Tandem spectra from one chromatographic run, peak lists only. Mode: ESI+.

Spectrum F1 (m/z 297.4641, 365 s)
295.2151 ... 9;
294.8773 ... 14;
294.2125 ... 28;
288.8687 ... 15;
279.8651 ... 9;
149.1143 ... 9;
148.1118 ... 96;
130.1044 ... 13;
129.1016 ... 100;
121.1002 ... 9;
109.1005 ... 9;
107.0838 ... 11;
97.0997 ... 14;
95.0844 ... 21

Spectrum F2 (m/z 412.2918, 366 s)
410.2816 ... 10;
409.9468 ... 24;
408.9488 ... 8;
408.2834 ... 7;
401.9488 ... 6;
401.2799 ... 73;
400.9452 ... 100;
397.2778 ... 8;
396.9443 ... 15;
396.2739 ... 53;
395.2756 ... 13;
394.9420 ... 14;
390.2698 ... 11;
370.2818 ... 16

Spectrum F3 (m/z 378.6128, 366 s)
375.9499 ... 23;
375.2784 ... 100;
374.9343 ... 53;
373.2743 ... 23;
372.9384 ... 27;
370.2812 ... 69;
369.2701 ... 43;
368.9236 ... 46;
364.9441 ... 21;
360.9411 ... 39;
354.9349 ... 22;
335.7480 ... 31;
335.2476 ... 22;
129.1016 ... 57

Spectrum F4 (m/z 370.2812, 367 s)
370.2819 ... 100;
365.2794 ... 2;
364.9453 ... 5;
364.2783 ... 22;
358.9368 ... 2;
350.2635 ... 1;
335.7500 ... 1;
335.2480 ... 3;
326.7350 ... 1;
285.8747 ... 3;
280.1989 ... 1;
279.8650 ... 2;
129.1015 ... 7;
97.0996 ... 1

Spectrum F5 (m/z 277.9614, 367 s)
274.1891 ... 7;
268.1774 ... 7;
261.1922 ... 5;
260.8572 ... 9;
255.1818 ... 8;
186.1240 ... 5;
141.1018 ... 6;
130.1043 ... 6;
129.1015 ... 100;
121.1002 ... 6;
112.0858 ... 4;
107.0844 ... 7;
97.0998 ... 11;
95.0841 ... 10

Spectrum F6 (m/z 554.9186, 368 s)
554.9189 ... 100;
546.9070 ... 1;
546.4092 ... 3;
545.9108 ... 2;
427.8068 ... 2;
399.7982 ... 2;
399.2954 ... 3;
370.9521 ... 2;
370.2823 ... 4;
364.2777 ... 1;
269.1867 ... 1;
177.1126 ... 1;
133.0855 ... 5;
129.1014 ... 4

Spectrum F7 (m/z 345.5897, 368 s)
338.2342 ... 7;
278.2141 ... 12;
277.9630 ... 26;
245.1856 ... 50;
214.1623 ... 10;
213.1596 ... 100;
186.1665 ... 12;
185.1650 ... 97;
155.0703 ... 31;
132.1016 ... 10;
132.0652 ... 19;
129.1016 ... 36;
97.0996 ... 8;
95.0837 ... 8

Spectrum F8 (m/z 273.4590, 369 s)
268.1779 ... 7;
261.1924 ... 4;
260.8575 ... 11;
255.1815 ... 11;
186.1238 ... 6;
141.1014 ... 6;
130.1051 ... 4;
129.1016 ... 100;
121.1002 ... 7;
112.0858 ... 5;
107.0839 ... 6;
101.1057 ... 4;
97.0998 ... 11;
95.0845 ... 8

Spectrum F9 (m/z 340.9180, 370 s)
340.9226 ... 9;
338.8786 ... 12;
259.1447 ... 22;
245.1859 ... 50;
214.1620 ... 9;
213.1609 ... 84;
186.1677 ... 9;
185.1648 ... 100;
155.0698 ... 34;
144.0802 ... 32;
132.0657 ... 17;
129.1016 ... 62;
97.0998 ... 11;
95.0842 ... 15

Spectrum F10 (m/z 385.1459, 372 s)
385.1472 ... 100;
300.1129 ... 5;
299.1100 ... 31;
282.1042 ... 5;
281.0996 ... 33;
213.0733 ... 35;
195.0627 ... 23;
136.9740 ... 6;
130.1057 ... 6;
129.1014 ... 59;
112.0835 ... 5;
109.1000 ... 5;
97.1000 ... 7;
95.0844 ... 7

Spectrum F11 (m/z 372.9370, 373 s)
372.9380 ... 34;
371.2849 ... 6;
370.9507 ... 22;
370.2819 ... 100;
367.2682 ... 5;
366.9353 ... 7;
364.9451 ... 6;
364.2784 ... 25;
358.9367 ... 3;
335.2488 ... 3;
288.8687 ... 3;
285.8747 ... 4;
279.8649 ... 3;
129.1017 ... 11

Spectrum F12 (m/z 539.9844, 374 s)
539.9854 ... 13;
478.7162 ... 13;
478.2140 ... 26;
415.2545 ... 8;
327.2020 ... 9;
283.1770 ... 8;
279.1697 ... 8;
239.1480 ... 10;
221.1384 ... 11;
195.1230 ... 8;
177.1122 ... 41;
155.0981 ... 8;
133.0853 ... 100;
131.0693 ... 9

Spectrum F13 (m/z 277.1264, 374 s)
268.1763 ... 8;
220.0876 ... 16;
197.1075 ... 16;
192.0933 ... 10;
139.0862 ... 7;
130.1044 ... 8;
129.1016 ... 100;
119.0598 ... 8;
112.0855 ... 14;
111.0904 ... 8;
107.0484 ... 7;
101.1065 ... 9;
96.0795 ... 7;
95.0841 ... 13

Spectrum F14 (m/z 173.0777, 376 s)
171.0922 ... 80;
170.0838 ... 21;
169.0755 ... 47;
155.0593 ... 25;
154.0654 ... 25;
144.0810 ... 27;
130.0643 ... 41;
129.0679 ... 21;
128.0617 ... 20;
118.0751 ... 18;
117.0691 ... 22;
116.0561 ... 16;
115.0535 ... 100;
103.0529 ... 17

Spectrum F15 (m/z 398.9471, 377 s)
398.9487 ... 38;
397.2795 ... 13;
396.9460 ... 18;
396.2784 ... 19;
395.9445 ... 24;
395.2773 ... 91;
394.9425 ... 100;
389.2735 ... 31;
388.9402 ... 18;
372.9370 ... 14;
370.2801 ... 13;
319.8796 ... 10;
129.1022 ... 22;
97.0998 ... 10

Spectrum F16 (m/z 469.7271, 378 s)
469.7276 ... 30;
425.2033 ... 21;
414.9611 ... 11;
411.2064 ... 15;
404.9568 ... 8;
361.6731 ... 9;
229.1548 ... 10;
189.1231 ... 27;
159.0917 ... 13;
134.0265 ... 100;
132.0650 ... 8;
130.0640 ... 14;
129.1024 ... 10;
100.1108 ... 20

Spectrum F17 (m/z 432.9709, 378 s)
432.9716 ... 12;
427.3026 ... 14;
426.9687 ... 19;
421.2995 ... 31;
420.9645 ... 38;
415.2953 ... 75;
414.9609 ... 100;
409.2908 ... 13;
408.9572 ... 16;
405.2918 ... 37;
404.9574 ... 50;
279.1707 ... 33;
269.1858 ... 21;
133.0854 ... 10

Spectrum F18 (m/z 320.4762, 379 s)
315.8752 ... 12;
311.8777 ... 15;
305.8679 ... 10;
304.2216 ... 9;
303.9707 ... 11;
129.1014 ... 100;
127.0382 ... 8;
109.0995 ... 12;
97.1004 ... 9;
95.0841 ... 24

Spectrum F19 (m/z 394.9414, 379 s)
393.2876 ... 10;
389.2805 ... 14;
388.9505 ... 36;
388.2853 ... 100;
374.2819 ... 18;
372.9378 ... 10;
371.2590 ... 12;
370.2820 ... 20;
368.2773 ... 10;
309.8804 ... 11;
283.8651 ... 9;
259.1720 ... 13;
129.1013 ... 38;
97.0993 ... 11

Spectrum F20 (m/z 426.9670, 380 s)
426.9638 ... 65;
424.9493 ... 41;
424.2841 ... 47;
422.9560 ... 37;
411.9602 ... 33;
410.2862 ... 36;
409.9509 ... 100;
408.9461 ... 43;
404.2809 ... 38;
403.9502 ... 65;
394.2866 ... 34;
379.2875 ... 62;
378.9532 ... 85;
129.1013 ... 51

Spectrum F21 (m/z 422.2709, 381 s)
422.2723 ... 100;
418.9530 ... 36;
418.2855 ... 50;
416.2690 ... 41;
409.9511 ... 50;
405.2803 ... 42;
404.9466 ... 48;
401.9389 ... 33;
394.2894 ... 66;
379.2876 ... 35;
378.9529 ... 49;
361.2726 ... 42;
360.9373 ... 54;
129.1013 ... 30

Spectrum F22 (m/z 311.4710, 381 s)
303.2050 ... 6;
302.8712 ... 10;
285.8753 ... 9;
279.8639 ... 6;
186.1233 ... 6;
144.0797 ... 35;
135.1160 ... 8;
130.1040 ... 5;
129.1018 ... 100;
121.0996 ... 9;
109.0999 ... 8;
101.0228 ... 6;
97.1000 ... 10;
95.0846 ... 22

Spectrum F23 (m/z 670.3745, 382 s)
568.9288 ... 14;
568.4264 ... 26;
567.9250 ... 64;
379.2871 ... 22;
378.9546 ... 33;
265.1653 ... 11;
221.1389 ... 22;
199.1258 ... 23;
177.1122 ... 66;
155.0993 ... 27;
146.0918 ... 11;
133.0851 ... 100;
132.0651 ... 10;
124.0798 ... 23

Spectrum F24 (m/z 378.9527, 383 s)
378.9539 ... 100;
373.2834 ... 10;
372.9503 ... 12;
367.2753 ... 2;
365.2729 ... 1;
364.9381 ... 2;
364.2664 ... 1;
360.2671 ... 2;
354.2630 ... 1;
335.2485 ... 2;
285.8745 ... 3;
279.8648 ... 2;
129.1016 ... 6;
95.0841 ... 2

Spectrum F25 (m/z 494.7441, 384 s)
494.7445 ... 100;
450.7231 ... 18;
450.2203 ... 46;
441.2148 ... 11;
436.7246 ... 18;
436.2234 ... 42;
400.6868 ... 16;
387.1901 ... 12;
386.6903 ... 29;
189.1233 ... 25;
184.0604 ... 14;
159.0916 ... 18;
130.0643 ... 25;
100.1110 ... 30

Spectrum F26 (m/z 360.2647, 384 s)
360.2657 ... 100;
355.2636 ... 36;
354.9348 ... 50;
354.2600 ... 24;
155.0985 ... 29;
144.0802 ... 22;
133.0855 ... 45;
132.0658 ... 22;
129.1018 ... 100;
127.0386 ... 25;
121.1006 ... 22;
102.0665 ... 25;
97.0999 ... 26;
95.0851 ... 19

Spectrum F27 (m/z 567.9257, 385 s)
567.9266 ... 100;
564.3486 ... 2;
559.4183 ... 4;
558.9244 ... 2;
546.3972 ... 2;
545.8940 ... 3;
427.8051 ... 2;
410.2046 ... 1;
399.7984 ... 2;
399.2949 ... 3;
324.1713 ... 4;
247.1442 ... 3;
133.0850 ... 2;
129.1015 ... 6

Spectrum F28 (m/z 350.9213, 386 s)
350.9229 ... 18;
349.2341 ... 18;
348.7319 ... 16;
345.9757 ... 22;
345.7337 ... 14;
345.2297 ... 17;
344.9824 ... 23;
144.0805 ... 37;
132.0649 ... 44;
129.1016 ... 100;
127.0389 ... 19;
120.0806 ... 15;
97.1000 ... 20;
95.0839 ... 27

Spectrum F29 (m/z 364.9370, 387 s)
364.9389 ... 38;
363.2660 ... 33;
362.9330 ... 44;
362.2537 ... 73;
361.9203 ... 59;
361.2728 ... 47;
360.9378 ... 48;
356.2510 ... 54;
355.9158 ... 40;
132.0651 ... 23;
129.1019 ... 100;
128.0699 ... 30;
97.0997 ... 31;
95.0839 ... 25

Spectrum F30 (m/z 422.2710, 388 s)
418.9550 ... 28;
418.2867 ... 31;
410.2840 ... 31;
409.9517 ... 59;
405.9503 ... 33;
405.2808 ... 58;
404.9457 ... 100;
398.2759 ... 24;
397.7739 ... 44;
382.7686 ... 23;
378.9525 ... 22;
269.1873 ... 36;
263.1428 ... 80;
149.0226 ... 22

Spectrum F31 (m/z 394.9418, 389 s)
394.9432 ... 100;
389.9402 ... 3;
389.2730 ... 21;
388.9392 ... 29;
379.9543 ... 9;
379.2847 ... 37;
378.9468 ... 2;
373.9495 ... 2;
373.2817 ... 9;
335.2481 ... 3;
319.8789 ... 3;
186.0952 ... 3;
129.1015 ... 8;
97.0996 ... 3

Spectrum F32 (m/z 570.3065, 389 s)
570.3067 ... 22;
568.4268 ... 22;
478.8130 ... 20;
410.2075 ... 20;
395.2779 ... 60;
394.9427 ... 67;
389.2752 ... 21;
379.2851 ... 22;
324.1709 ... 59;
247.1442 ... 47;
144.0801 ... 34;
136.0749 ... 23;
129.1013 ... 100;
128.0693 ... 19

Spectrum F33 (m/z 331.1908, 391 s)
331.1911 ... 5;
268.1774 ... 2;
188.1178 ... 10;
145.0836 ... 10;
144.0802 ... 100;
132.0647 ... 5;
130.1040 ... 2;
129.1016 ... 18;
117.0692 ... 4;
116.0702 ... 2;
110.0580 ... 2;
105.0693 ... 2;
101.1059 ... 2;
95.0849 ... 2

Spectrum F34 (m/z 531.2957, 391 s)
528.6282 ... 34;
528.2938 ... 47;
527.9574 ... 44;
276.1443 ... 62;
259.1179 ... 45;
188.1034 ... 19;
177.1127 ... 40;
166.0900 ... 37;
155.0697 ... 43;
144.0766 ... 64;
133.0854 ... 100;
129.1016 ... 75;
124.0799 ... 43;
102.0663 ... 23

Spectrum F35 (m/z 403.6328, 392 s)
401.9495 ... 37;
400.2863 ... 20;
398.2807 ... 22;
397.9496 ... 28;
396.2821 ... 20;
395.9466 ... 24;
379.2889 ... 40;
378.9554 ... 52;
372.9512 ... 23;
364.9510 ... 24;
344.2645 ... 48;
343.7630 ... 100;
155.0700 ... 30;
129.1014 ... 53

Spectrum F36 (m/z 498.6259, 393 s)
410.2882 ... 33;
409.9528 ... 48;
408.9544 ... 22;
403.9521 ... 31;
395.2781 ... 54;
394.9415 ... 31;
387.2772 ... 22;
386.9431 ... 51;
379.2867 ... 55;
378.9549 ... 30;
344.2637 ... 43;
343.7620 ... 100;
133.0851 ... 33;
132.0644 ... 36

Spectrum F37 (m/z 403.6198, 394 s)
401.9477 ... 16;
400.2844 ... 21;
398.2855 ... 41;
397.9511 ... 100;
391.9471 ... 15;
385.2557 ... 16;
379.2875 ... 24;
378.9541 ... 29;
370.2818 ... 43;
364.2785 ... 24;
319.2136 ... 16;
318.8789 ... 33;
133.0852 ... 13;
129.1017 ... 44

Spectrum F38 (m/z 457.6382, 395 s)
452.3021 ... 13;
451.9712 ... 24;
446.3013 ... 18;
445.9660 ... 44;
440.2968 ... 35;
439.9624 ... 100;
434.2943 ... 9;
433.9583 ... 16;
430.2927 ... 18;
429.9589 ... 48;
406.2906 ... 7;
403.9541 ... 15;
400.2858 ... 7;
370.2825 ... 7

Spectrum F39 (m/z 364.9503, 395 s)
364.9500 ... 100;
361.2730 ... 2;
360.9376 ... 2;
359.9403 ... 3;
359.2735 ... 6;
335.7477 ... 2;
335.2471 ... 3;
285.8733 ... 3;
279.8648 ... 4;
260.8558 ... 2;
186.1245 ... 2;
155.0697 ... 2;
129.1015 ... 17;
95.0836 ... 2

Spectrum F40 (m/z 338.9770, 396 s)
338.9779 ... 36;
336.2194 ... 19;
335.2153 ... 21;
334.7283 ... 18;
329.9818 ... 21;
328.7116 ... 27;
328.2150 ... 46;
273.9651 ... 18;
170.0594 ... 32;
144.0810 ... 18;
132.0798 ... 15;
129.1016 ... 100;
97.1000 ... 25;
95.0838 ... 19

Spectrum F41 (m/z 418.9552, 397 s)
418.9562 ... 100;
417.2944 ... 5;
416.9556 ... 4;
416.2741 ... 6;
413.9544 ... 5;
413.2867 ... 45;
412.9525 ... 57;
407.9502 ... 6;
407.2812 ... 13;
406.9496 ... 16;
360.9376 ... 6;
149.0233 ... 5;
144.0794 ... 8;
129.1018 ... 6

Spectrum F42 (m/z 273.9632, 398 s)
273.9637 ... 11;
268.1788 ... 7;
261.1921 ... 9;
260.8575 ... 20;
255.1823 ... 23;
155.0690 ... 12;
141.1020 ... 5;
130.1045 ... 8;
129.1015 ... 100;
117.0695 ... 6;
109.0998 ... 6;
105.0689 ... 6;
101.1054 ... 9;
95.0841 ... 16

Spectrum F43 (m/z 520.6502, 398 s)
518.3262 ... 37;
432.2900 ... 39;
431.2785 ... 49;
430.9479 ... 74;
403.9545 ... 72;
275.1431 ... 58;
199.1249 ... 38;
177.1123 ... 41;
156.1005 ... 44;
155.0998 ... 49;
133.0852 ... 100;
132.0645 ... 36;
124.0804 ... 57;
102.0675 ... 50

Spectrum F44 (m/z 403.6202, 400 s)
400.9497 ... 23;
400.2840 ... 43;
398.2864 ... 24;
397.9518 ... 100;
379.9475 ... 22;
379.2875 ... 22;
378.9527 ... 26;
373.9452 ... 21;
370.2818 ... 34;
344.1893 ... 22;
318.8785 ... 24;
275.1683 ... 24;
133.0600 ... 51;
129.1017 ... 51

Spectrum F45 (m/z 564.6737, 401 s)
309.1901 ... 9;
265.1649 ... 19;
243.1524 ... 28;
221.1388 ... 38;
199.1255 ... 44;
190.1199 ... 8;
177.1124 ... 86;
168.1070 ... 14;
155.0986 ... 50;
146.0929 ... 25;
133.0852 ... 100;
131.0692 ... 9;
124.0801 ... 43;
102.0662 ... 33

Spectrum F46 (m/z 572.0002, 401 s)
265.1651 ... 18;
254.1432 ... 18;
232.1295 ... 23;
221.1393 ... 34;
210.1169 ... 20;
188.1033 ... 42;
177.1123 ... 56;
166.0899 ... 54;
155.0982 ... 26;
146.0929 ... 17;
144.0761 ... 35;
133.0854 ... 100;
124.0798 ... 34;
102.0664 ... 23

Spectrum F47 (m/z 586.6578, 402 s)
586.6611 ... 52;
232.1300 ... 23;
221.1385 ... 29;
210.1162 ... 29;
199.1247 ... 18;
188.1032 ... 45;
177.1129 ... 64;
166.0899 ... 58;
155.0983 ... 25;
146.0933 ... 20;
144.0763 ... 48;
133.0852 ... 100;
124.0797 ... 31;
102.0662 ... 26

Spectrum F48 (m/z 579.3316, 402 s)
577.3619 ... 5;
289.1587 ... 6;
265.1648 ... 18;
243.1524 ... 22;
221.1387 ... 38;
199.1250 ... 37;
190.0532 ... 16;
177.1124 ... 72;
168.1066 ... 11;
155.0986 ... 40;
146.0931 ... 21;
133.0853 ... 100;
124.0797 ... 35;
102.0662 ... 30

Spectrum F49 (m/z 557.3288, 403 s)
555.4167 ... 14;
555.3050 ... 15;
554.9105 ... 18;
554.3979 ... 29;
553.9020 ... 17;
407.2199 ... 21;
382.3058 ... 20;
273.1620 ... 13;
255.2069 ... 39;
247.1437 ... 34;
156.1014 ... 100;
133.0851 ... 22;
129.1022 ... 20;
128.1066 ... 24

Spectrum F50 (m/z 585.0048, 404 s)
583.4316 ... 22;
582.9326 ... 37;
221.1383 ... 26;
210.1172 ... 27;
188.1040 ... 26;
177.1124 ... 53;
168.1067 ... 19;
166.0902 ... 25;
155.0989 ... 24;
146.0925 ... 35;
144.0764 ... 25;
133.0853 ... 100;
124.0801 ... 37;
102.0662 ... 22

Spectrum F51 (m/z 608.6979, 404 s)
265.1650 ... 17;
243.1510 ... 21;
221.1387 ... 36;
199.1256 ... 34;
188.1028 ... 13;
177.1125 ... 76;
168.1070 ... 12;
166.0901 ... 11;
155.0985 ... 38;
146.0932 ... 22;
144.0762 ... 10;
133.0854 ... 100;
124.0801 ... 32;
102.0662 ... 28

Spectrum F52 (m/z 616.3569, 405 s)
614.0757 ... 100;
232.1296 ... 16;
221.1384 ... 24;
210.1164 ... 24;
199.1252 ... 18;
188.1035 ... 34;
177.1124 ... 49;
166.0902 ... 46;
155.0985 ... 22;
146.0926 ... 17;
144.0766 ... 34;
133.0853 ... 79;
124.0797 ... 22;
102.0659 ... 21

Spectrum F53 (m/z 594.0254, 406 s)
327.1406 ... 11;
309.1898 ... 7;
265.1648 ... 17;
243.1526 ... 16;
221.1391 ... 47;
199.1253 ... 37;
177.1120 ... 56;
168.1074 ... 10;
155.0986 ... 36;
146.0933 ... 25;
133.0852 ... 100;
124.0799 ... 25;
117.0901 ... 7;
102.0664 ... 22

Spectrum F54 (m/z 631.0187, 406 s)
631.0197 ... 64;
327.1416 ... 55;
254.1427 ... 20;
232.1296 ... 28;
221.1388 ... 30;
210.1162 ... 25;
199.1249 ... 22;
188.1033 ... 49;
177.1123 ... 61;
166.0901 ... 43;
144.0765 ... 44;
133.0853 ... 100;
124.0800 ... 27;
102.0663 ... 20

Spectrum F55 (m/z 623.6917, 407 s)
309.1913 ... 6;
265.1647 ... 22;
243.1522 ... 21;
221.1387 ... 38;
199.1255 ... 27;
177.1122 ... 60;
168.1069 ... 8;
155.0985 ... 38;
146.0934 ... 21;
144.0768 ... 5;
133.0851 ... 100;
131.0698 ... 6;
124.0795 ... 31;
102.0663 ... 26

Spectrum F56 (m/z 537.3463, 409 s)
404.2821 ... 36;
281.0995 ... 34;
250.0898 ... 100;
177.1127 ... 41;
156.1012 ... 40;
144.0768 ... 29;
134.0953 ... 39;
133.0859 ... 51;
132.0797 ... 67;
129.1019 ... 72;
128.1070 ... 57;
124.0789 ... 43;
102.0658 ... 38;
100.1114 ... 29

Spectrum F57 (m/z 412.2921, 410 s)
412.2933 ... 100;
408.9573 ... 3;
407.2872 ... 2;
406.9568 ... 4;
406.2895 ... 10;
385.2560 ... 1;
379.2879 ... 3;
378.9549 ... 5;
318.8788 ... 3;
288.2068 ... 4;
156.1015 ... 4;
129.1017 ... 4;
100.1107 ... 2;
95.0842 ... 2

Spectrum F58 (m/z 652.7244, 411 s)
265.1653 ... 20;
243.1518 ... 24;
221.1384 ... 43;
199.1253 ... 30;
190.1212 ... 9;
177.1122 ... 74;
168.1070 ... 10;
155.0988 ... 35;
146.0928 ... 26;
144.0769 ... 11;
133.0850 ... 100;
124.0798 ... 42;
117.0903 ... 9;
102.0663 ... 23

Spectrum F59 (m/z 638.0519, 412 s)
615.9332 ... 26;
615.4313 ... 98;
614.9283 ... 86;
265.1652 ... 24;
243.1513 ... 22;
221.1387 ... 25;
199.1243 ... 31;
177.1121 ... 64;
168.1079 ... 16;
155.0985 ... 25;
146.0928 ... 31;
133.0857 ... 100;
124.0798 ... 48;
102.0667 ... 23

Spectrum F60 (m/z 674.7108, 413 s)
674.7128 ... 48;
381.0031 ... 40;
232.1294 ... 25;
221.1389 ... 31;
210.1164 ... 26;
199.1246 ... 23;
188.1029 ... 43;
177.1122 ... 64;
166.0904 ... 34;
146.0934 ... 27;
144.0767 ... 36;
133.0854 ... 100;
124.0799 ... 21;
102.0664 ... 21

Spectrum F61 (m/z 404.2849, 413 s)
404.2861 ... 53;
402.2858 ... 21;
401.2888 ... 19;
400.9542 ... 79;
400.2855 ... 100;
398.2808 ... 15;
394.9509 ... 29;
394.2814 ... 28;
392.9567 ... 21;
388.2910 ... 26;
387.9558 ... 19;
269.1862 ... 38;
245.1859 ... 46;
129.1018 ... 27

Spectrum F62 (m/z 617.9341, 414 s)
617.9395 ... 56;
568.4296 ... 14;
567.9289 ... 16;
478.9737 ... 14;
177.1117 ... 68;
166.0908 ... 18;
155.0974 ... 14;
146.0939 ... 26;
146.0270 ... 36;
133.0847 ... 100;
132.0646 ... 51;
124.0786 ... 52;
117.0910 ... 29;
102.0671 ... 48

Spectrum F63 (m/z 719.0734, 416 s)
719.0734 ... 73;
717.0865 ... 20;
254.1414 ... 20;
232.1303 ... 20;
221.1388 ... 35;
210.1160 ... 30;
188.1035 ... 37;
177.1120 ... 52;
166.0902 ... 52;
155.0984 ... 17;
144.0764 ... 45;
133.0854 ... 100;
124.0800 ... 26;
117.0899 ... 16

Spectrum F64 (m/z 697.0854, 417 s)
265.1638 ... 18;
243.1518 ... 24;
221.1382 ... 40;
199.1255 ... 22;
190.1212 ... 9;
177.1125 ... 58;
168.1070 ... 9;
166.0909 ... 11;
155.0988 ... 36;
146.0928 ... 18;
144.0766 ... 9;
133.0854 ... 100;
124.0798 ... 27;
102.0664 ... 19

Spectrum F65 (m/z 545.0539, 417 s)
265.1648 ... 14;
243.1514 ... 12;
221.1387 ... 26;
199.1253 ... 23;
188.1034 ... 12;
177.1121 ... 62;
168.1071 ... 13;
166.0901 ... 13;
155.0987 ... 36;
146.0931 ... 30;
144.0764 ... 12;
133.0853 ... 100;
124.0797 ... 48;
102.0663 ... 37

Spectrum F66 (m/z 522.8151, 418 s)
265.1651 ... 13;
259.1469 ... 10;
243.1508 ... 19;
221.1392 ... 36;
199.1250 ... 35;
190.1199 ... 12;
177.1127 ... 74;
168.1073 ... 13;
156.1009 ... 9;
155.0987 ... 37;
146.0932 ... 34;
133.0854 ... 100;
124.0798 ... 63;
102.0661 ... 43

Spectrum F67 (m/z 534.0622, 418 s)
289.1583 ... 20;
273.1634 ... 15;
265.1647 ... 14;
221.1386 ... 31;
199.1254 ... 26;
177.1125 ... 75;
174.0590 ... 24;
168.1067 ... 17;
156.1014 ... 38;
155.0986 ... 37;
146.0931 ... 31;
133.0851 ... 100;
124.0799 ... 49;
102.0662 ... 48

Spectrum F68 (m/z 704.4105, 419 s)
572.9163 ... 30;
287.1287 ... 23;
276.1546 ... 24;
265.1646 ... 25;
232.1300 ... 32;
221.1377 ... 36;
210.1177 ... 39;
188.1037 ... 30;
177.1125 ... 75;
155.0989 ... 42;
133.0856 ... 100;
132.0660 ... 20;
124.0800 ... 48;
103.0384 ... 25

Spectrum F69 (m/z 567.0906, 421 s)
265.1650 ... 13;
243.1516 ... 13;
221.1386 ... 33;
199.1252 ... 26;
188.1033 ... 9;
177.1125 ... 62;
168.1072 ... 17;
166.0903 ... 12;
155.0988 ... 38;
146.0934 ... 31;
144.0762 ... 9;
133.0854 ... 100;
124.0798 ... 40;
102.0663 ... 36

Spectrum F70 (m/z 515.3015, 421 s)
515.3019 ... 12;
394.2121 ... 14;
376.2029 ... 7;
270.1683 ... 8;
269.1651 ... 48;
248.1473 ... 6;
247.1446 ... 39;
231.1493 ... 5;
229.1341 ... 10;
130.1046 ... 6;
129.1015 ... 100;
122.0954 ... 16;
120.0800 ... 38;
105.0686 ... 5

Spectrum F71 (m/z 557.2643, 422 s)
291.1204 ... 8;
267.1526 ... 6;
177.1117 ... 7;
175.0616 ... 5;
174.0586 ... 67;
155.0988 ... 4;
146.0927 ... 4;
146.0628 ... 11;
133.0854 ... 23;
124.0798 ... 15;
120.0634 ... 4;
119.0707 ... 5;
118.0677 ... 100;
102.0664 ... 17

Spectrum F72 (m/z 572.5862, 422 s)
265.1651 ... 14;
221.1388 ... 29;
210.1166 ... 18;
199.1253 ... 23;
188.1032 ... 21;
177.1122 ... 62;
168.1071 ... 16;
166.0905 ... 28;
155.0987 ... 34;
146.0932 ... 33;
144.0767 ... 23;
133.0853 ... 100;
124.0799 ... 47;
102.0663 ... 40

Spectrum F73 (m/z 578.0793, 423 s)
265.1647 ... 14;
243.1516 ... 14;
221.1386 ... 34;
199.1252 ... 31;
190.1201 ... 8;
188.1029 ... 8;
177.1123 ... 64;
168.1075 ... 14;
166.0903 ... 10;
155.0986 ... 35;
146.0932 ... 31;
133.0854 ... 100;
124.0798 ... 46;
102.0662 ... 40

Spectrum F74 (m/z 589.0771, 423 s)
265.1654 ... 14;
243.1522 ... 14;
221.1385 ... 26;
199.1252 ... 22;
188.1030 ... 11;
177.1126 ... 61;
168.1074 ... 13;
166.0900 ... 15;
155.0987 ... 36;
146.0933 ... 29;
144.0763 ... 15;
133.0854 ... 100;
124.0800 ... 45;
102.0663 ... 39

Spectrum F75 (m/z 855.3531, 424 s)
855.3560 ... 62;
807.1277 ... 29;
766.3090 ... 25;
667.2360 ... 29;
435.1533 ... 25;
421.2151 ... 23;
332.1663 ... 29;
233.0974 ... 27;
205.1007 ... 24;
189.1244 ... 25;
159.0915 ... 100;
133.0854 ... 46;
130.0625 ... 24;
129.1019 ... 24

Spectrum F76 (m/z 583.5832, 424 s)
265.1649 ... 14;
221.1384 ... 33;
210.1172 ... 14;
199.1257 ... 22;
188.1032 ... 21;
177.1125 ... 64;
168.1075 ... 16;
166.0905 ... 26;
155.0988 ... 35;
146.0933 ... 31;
144.0762 ... 17;
133.0854 ... 100;
124.0798 ... 50;
102.0662 ... 36

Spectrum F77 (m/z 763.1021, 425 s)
269.1839 ... 14;
265.1645 ... 26;
232.1296 ... 14;
221.1408 ... 15;
210.1140 ... 16;
199.1250 ... 13;
188.1042 ... 16;
177.1121 ... 42;
155.1010 ... 19;
146.0931 ... 16;
144.0779 ... 24;
134.0887 ... 13;
133.0861 ... 100;
102.0651 ... 17

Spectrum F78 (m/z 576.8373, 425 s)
273.1635 ... 8;
265.1647 ... 22;
243.1529 ... 18;
221.1388 ... 30;
199.1256 ... 38;
177.1125 ... 74;
174.0585 ... 18;
168.1070 ... 18;
155.0983 ... 52;
146.0930 ... 36;
144.0767 ... 10;
133.0854 ... 100;
124.0796 ... 51;
102.0663 ... 42

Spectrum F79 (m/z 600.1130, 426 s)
265.1653 ... 20;
243.1516 ... 18;
221.1390 ... 33;
199.1255 ... 28;
190.1207 ... 9;
188.1031 ... 9;
177.1125 ... 67;
168.1075 ... 16;
166.0902 ... 9;
155.0985 ... 35;
146.0934 ... 33;
133.0854 ... 100;
124.0798 ... 46;
102.0664 ... 35

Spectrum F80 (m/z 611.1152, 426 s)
265.1650 ... 14;
243.1518 ... 16;
221.1386 ... 31;
199.1256 ... 25;
188.1033 ... 13;
177.1124 ... 68;
168.1073 ... 17;
166.0902 ... 12;
155.0987 ... 40;
146.0933 ... 36;
144.0762 ... 11;
133.0856 ... 100;
124.0799 ... 52;
102.0663 ... 34

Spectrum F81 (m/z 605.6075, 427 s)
265.1648 ... 19;
243.1510 ... 17;
221.1386 ... 34;
210.1167 ... 17;
199.1253 ... 22;
188.1028 ... 18;
177.1124 ... 63;
166.0899 ... 27;
155.0985 ... 25;
146.0933 ... 31;
144.0765 ... 24;
133.0853 ... 100;
124.0798 ... 49;
102.0664 ... 40

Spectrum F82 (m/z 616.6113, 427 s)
243.1512 ... 17;
221.1387 ... 31;
210.1164 ... 17;
199.1255 ... 26;
188.1033 ... 22;
177.1126 ... 64;
168.1071 ... 19;
166.0904 ... 30;
155.0983 ... 32;
146.0934 ... 30;
144.0766 ... 26;
133.0854 ... 100;
124.0798 ... 38;
102.0663 ... 40

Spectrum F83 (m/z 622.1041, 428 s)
265.1646 ... 15;
243.1516 ... 18;
221.1388 ... 30;
199.1255 ... 28;
188.1037 ... 10;
177.1125 ... 67;
168.1072 ... 16;
166.0907 ... 11;
155.0986 ... 35;
146.0934 ... 34;
144.0765 ... 11;
133.0852 ... 100;
124.0799 ... 44;
102.0661 ... 33

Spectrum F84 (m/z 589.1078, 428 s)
281.1015 ... 18;
243.1516 ... 17;
221.1387 ... 41;
199.1247 ... 23;
177.1122 ... 64;
168.1076 ... 21;
166.0896 ... 17;
155.0992 ... 32;
146.0929 ... 52;
144.0763 ... 17;
133.0852 ... 100;
124.0806 ... 59;
117.0902 ... 19;
102.0663 ... 55

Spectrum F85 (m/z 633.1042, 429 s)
265.1650 ... 19;
243.1513 ... 17;
221.1387 ... 36;
199.1256 ... 29;
188.1030 ... 13;
177.1124 ... 78;
168.1070 ... 18;
166.0904 ... 14;
155.0986 ... 35;
146.0933 ... 33;
144.0764 ... 11;
133.0855 ... 100;
124.0800 ... 42;
102.0664 ... 37

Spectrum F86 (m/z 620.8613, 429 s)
265.1653 ... 20;
243.1516 ... 19;
221.1387 ... 32;
199.1251 ... 31;
190.1202 ... 8;
177.1124 ... 60;
168.1074 ... 21;
166.0908 ... 10;
155.0987 ... 31;
146.0934 ... 31;
144.0763 ... 11;
133.0854 ... 100;
124.0798 ... 44;
102.0664 ... 32

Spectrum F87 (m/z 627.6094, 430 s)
265.1649 ... 14;
243.1511 ... 17;
221.1391 ... 34;
199.1253 ... 28;
188.1027 ... 14;
177.1125 ... 66;
168.1076 ... 16;
166.0897 ... 22;
155.0986 ... 31;
146.0930 ... 34;
144.0762 ... 22;
133.0853 ... 100;
124.0800 ... 47;
102.0663 ... 34

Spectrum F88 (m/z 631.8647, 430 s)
279.7152 ... 9;
265.1649 ... 19;
243.1519 ... 18;
221.1387 ... 29;
199.1256 ... 28;
190.1195 ... 11;
177.1125 ... 64;
168.1067 ... 15;
155.0984 ... 36;
146.0934 ... 30;
144.0770 ... 9;
133.0853 ... 100;
124.0799 ... 44;
102.0665 ... 35

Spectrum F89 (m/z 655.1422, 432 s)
265.1646 ... 17;
243.1514 ... 16;
221.1385 ... 33;
199.1254 ... 24;
188.1027 ... 10;
177.1122 ... 65;
168.1068 ... 16;
166.0900 ... 12;
155.0985 ... 30;
146.0929 ... 29;
144.0762 ... 11;
133.0852 ... 100;
124.0799 ... 39;
102.0663 ... 32

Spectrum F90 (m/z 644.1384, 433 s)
265.1648 ... 16;
243.1516 ... 18;
221.1384 ... 33;
199.1255 ... 31;
188.1025 ... 11;
177.1126 ... 85;
168.1073 ... 15;
166.0901 ... 12;
155.0985 ... 41;
146.0931 ... 39;
144.0765 ... 15;
133.0852 ... 100;
124.0799 ... 47;
102.0659 ... 47

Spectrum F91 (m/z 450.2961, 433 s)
450.2964 ... 79;
258.1841 ... 10;
229.1585 ... 7;
204.1335 ... 42;
186.1223 ... 7;
148.1148 ... 7;
147.1124 ... 64;
133.0853 ... 17;
131.0875 ... 9;
130.0865 ... 53;
129.1016 ... 100;
124.0787 ... 7;
102.0665 ... 18;
95.0845 ... 7

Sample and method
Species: Photorhabdus or Xenorhabdus
Mass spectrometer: impact
Preparation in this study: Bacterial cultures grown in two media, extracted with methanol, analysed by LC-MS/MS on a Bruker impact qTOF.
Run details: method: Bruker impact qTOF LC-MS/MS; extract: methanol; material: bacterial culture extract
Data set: PhotoXeno Thai screen
Keywords: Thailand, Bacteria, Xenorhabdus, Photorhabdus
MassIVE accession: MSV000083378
